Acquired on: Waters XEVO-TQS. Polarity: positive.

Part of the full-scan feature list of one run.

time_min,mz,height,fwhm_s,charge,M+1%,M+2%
7.19,117.729,6.2e7,17,-,-,-
7.19,118.369,5.9e7,17,-,-,-
7.19,117.665,4.5e7,23,-,-,-
7.19,118.433,3.1e7,23,-,-,-
7.19,117.601,2.2e7,17,-,-,-
7.19,118.497,1.3e7,26,-,-,-
7.19,119.201,7.9e6,14,-,-,-
7.77,118.433,1.6e7,41,-,-,-
7.88,118.113,4.4e7,47,-,-,-
7.88,117.857,4.2e7,44,-,-,-
7.88,118.241,4.2e7,44,-,-,-
7.88,118.177,4.1e7,47,-,-,-
7.88,117.985,4.0e7,47,-,-,-
7.88,117.921,3.9e7,47,-,-,-
7.88,118.305,3.7e7,44,-,-,-
7.88,117.793,3.3e7,47,-,-,-
7.88,117.729,2.7e7,47,-,-,-
7.93,118.049,4.0e7,47,-,-,-
7.93,118.369,2.6e7,47,-,-,-
7.98,165.042,2.1e7,19,-,-,-
7.98,164.914,2.0e7,22,-,-,-
7.98,124.003,1.9e7,19,-,-,-
7.98,124.067,1.9e7,19,-,-,-
7.98,164.850,1.9e7,16,-,-,-
7.98,165.106,1.8e7,28,-,-,-
7.98,124.195,1.8e7,19,-,-,-
7.98,164.722,1.7e7,16,-,-,-
7.98,123.811,1.6e7,19,-,-,-
7.98,123.747,1.6e7,16,-,-,-
7.98,165.298,1.4e7,22,-,-,-
7.98,123.683,1.3e7,22,-,-,-
7.98,123.619,1.2e7,16,-,-,-
7.98,164.593,1.2e7,16,-,-,-
7.98,183.992,8.6e6,16,-,-,-
7.98,206.783,8.5e6,32,-,-,-
7.98,183.864,8.4e6,16,-,-,-
7.98,262.992,8.3e6,16,-,-,-
7.98,167.154,8.0e6,28,-,-,-
7.98,165.362,7.9e6,19,-,-,-
7.98,262.800,7.9e6,16,-,-,-
8.03,124.131,2.3e7,16,-,-,-
8.03,165.170,2.2e7,16,-,-,-
8.03,164.786,2.1e7,16,-,-,-
8.03,164.978,2.0e7,22,-,-,-
8.03,165.234,2.0e7,16,-,-,-
8.03,123.875,2.0e7,16,-,-,-
8.03,123.939,1.8e7,19,-,-,-
8.03,124.259,1.7e7,19,-,-,-
8.03,164.658,1.4e7,16,-,-,-
8.03,124.323,1.4e7,16,-,-,-
8.03,246.924,8.0e6,16,-,-,-
8.24,268.626,3.5e7,16,-,-,-
8.24,269.010,3.2e7,16,-,-,-
8.24,269.074,3.0e7,16,-,-,-
8.24,128.997,2.9e7,16,-,-,-
8.24,128.933,2.8e7,16,-,-,-
8.24,128.805,2.7e7,16,-,-,-
8.24,129.061,2.7e7,16,-,-,-
8.24,128.741,2.5e7,9,-,-,-
8.24,129.189,2.2e7,16,-,-,-
8.24,128.613,2.1e7,16,-,-,-
8.24,128.549,1.5e7,16,-,-,-
8.24,187.193,1.2e7,16,-,-,-
8.24,128.485,1.1e7,16,-,-,-
8.24,105.116,1.1e7,22,-,-,-
8.24,252.813,8.3e6,13,-,-,-
8.30,128.869,2.6e7,13,-,-,-
8.30,186.873,1.2e7,13,-,-,-
11.37,348.135,7.9e6,80,-,-,-
11.43,348.071,8.1e6,58,-,-,-
11.53,347.879,7.9e6,30,-,-,-
11.66,180.791,1.1e7,102,-,-,-
11.81,180.855,1.0e7,128,-,-,-
11.81,180.727,9.6e6,106,-,-,-
11.87,139.881,2.9e7,99,-,-,-
11.87,140.201,2.6e7,109,-,-,-
11.87,139.817,2.5e7,115,-,-,-
11.87,181.047,1.2e7,109,-,-,-
11.87,180.663,9.4e6,105,-,-,-
11.92,139.753,2.5e7,118,-,-,-
11.92,140.137,2.4e7,102,-,-,-
11.92,139.625,2.1e7,96,-,-,-
11.92,139.561,1.7e7,102,-,-,-
11.92,180.983,1.1e7,109,-,-,-
11.92,139.497,9.2e6,93,-,-,-
11.97,140.329,1.3e7,106,-,-,-
11.97,180.919,1.2e7,115,-,-,-
12.03,140.009,2.7e7,128,-,-,-
12.03,140.265,1.9e7,109,-,-,-
12.03,181.175,1.1e7,128,-,-,-
12.13,139.945,2.4e7,124,-,-,-
12.13,181.111,1.2e7,112,-,-,-
12.18,140.073,2.4e7,115,-,-,-
12.24,181.239,1.2e7,112,-,-,-
12.34,139.689,2.2e7,118,-,-,-
12.55,181.303,8.2e6,106,-,-,-
17.46,336.996,7.8e6,130,-,-,-
17.67,337.316,7.8e6,76,-,-,-
23.78,312.478,8.0e6,104,-,-,-
